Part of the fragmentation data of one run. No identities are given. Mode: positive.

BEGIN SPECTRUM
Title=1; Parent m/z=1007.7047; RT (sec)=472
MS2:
"813.683","100"
"1007.709","20"
"184.074","12"
END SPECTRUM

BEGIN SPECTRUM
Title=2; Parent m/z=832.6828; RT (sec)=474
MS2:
"774.635","100"
"184.073","15"
"773.515","5"
"649.522","3"
"691.599","2"
"803.119","2"
END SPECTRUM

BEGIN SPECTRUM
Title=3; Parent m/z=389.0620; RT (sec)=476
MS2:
"195.037","100"
"116.968","26"
"371.056","23"
"389.066","6"
"134.979","4"
END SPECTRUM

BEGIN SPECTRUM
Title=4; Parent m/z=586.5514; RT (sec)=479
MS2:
"551.502","100"
"313.274","51"
"569.513","4"
"341.305","2"
END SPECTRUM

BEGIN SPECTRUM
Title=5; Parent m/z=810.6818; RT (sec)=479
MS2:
"792.668","100"
"630.614","48"
"751.577","37"
"184.073","31"
"264.269","25"
"627.585","18"
"612.606","13"
"648.628","6"
"626.585","3"
"750.575","3"
END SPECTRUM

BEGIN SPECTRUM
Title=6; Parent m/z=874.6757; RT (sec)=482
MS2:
"874.664","100"
"816.641","35"
"184.074","14"
"815.564","1"
"815.687","1"
END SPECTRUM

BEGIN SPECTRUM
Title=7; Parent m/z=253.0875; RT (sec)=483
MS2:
"195.038","100"
"116.969","65"
"59.064","46"
"134.978","4"
"88.938","3"
"152.990","3"
"114.952","2"
END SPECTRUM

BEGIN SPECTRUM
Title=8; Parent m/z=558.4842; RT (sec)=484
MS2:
"369.353","100"
"550.625","58"
"541.390","23"
"558.490","21"
"259.253","6"
"298.348","5"
"147.118","5"
"117.094","3"
"161.128","3"
"175.146","3"
END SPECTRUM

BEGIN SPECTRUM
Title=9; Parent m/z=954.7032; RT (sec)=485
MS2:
"954.700","100"
"760.581","91"
"617.513","17"
"759.568","11"
"184.075","11"
"59.064","4"
"758.161","3"
"282.289","3"
"896.660","3"
"872.659","2"
END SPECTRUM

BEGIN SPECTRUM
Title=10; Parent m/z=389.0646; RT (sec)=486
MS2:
"195.036","100"
"116.968","25"
"371.055","18"
"389.062","6"
"134.979","5"
"152.988","2"
END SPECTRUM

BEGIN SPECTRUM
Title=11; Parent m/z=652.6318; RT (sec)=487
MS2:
"652.633","100"
"59.063","11"
"617.551","7"
"634.606","5"
"339.288","5"
"603.529","4"
"407.321","4"
"547.467","4"
"576.578","4"
"337.274","3"
END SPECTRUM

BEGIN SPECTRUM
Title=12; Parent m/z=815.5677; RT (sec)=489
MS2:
"184.073","100"
"195.036","52"
"185.077","18"
"186.078","5"
"815.568","5"
"797.676","4"
"116.970","3"
"813.070","2"
END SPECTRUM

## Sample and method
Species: Homo sapiens
Sample: time: baseline; method: positive mode; treatment: before aromatase inhibitor therapy; clinical group: no significant arthralgia, stayed on therapy; material: serum
Title: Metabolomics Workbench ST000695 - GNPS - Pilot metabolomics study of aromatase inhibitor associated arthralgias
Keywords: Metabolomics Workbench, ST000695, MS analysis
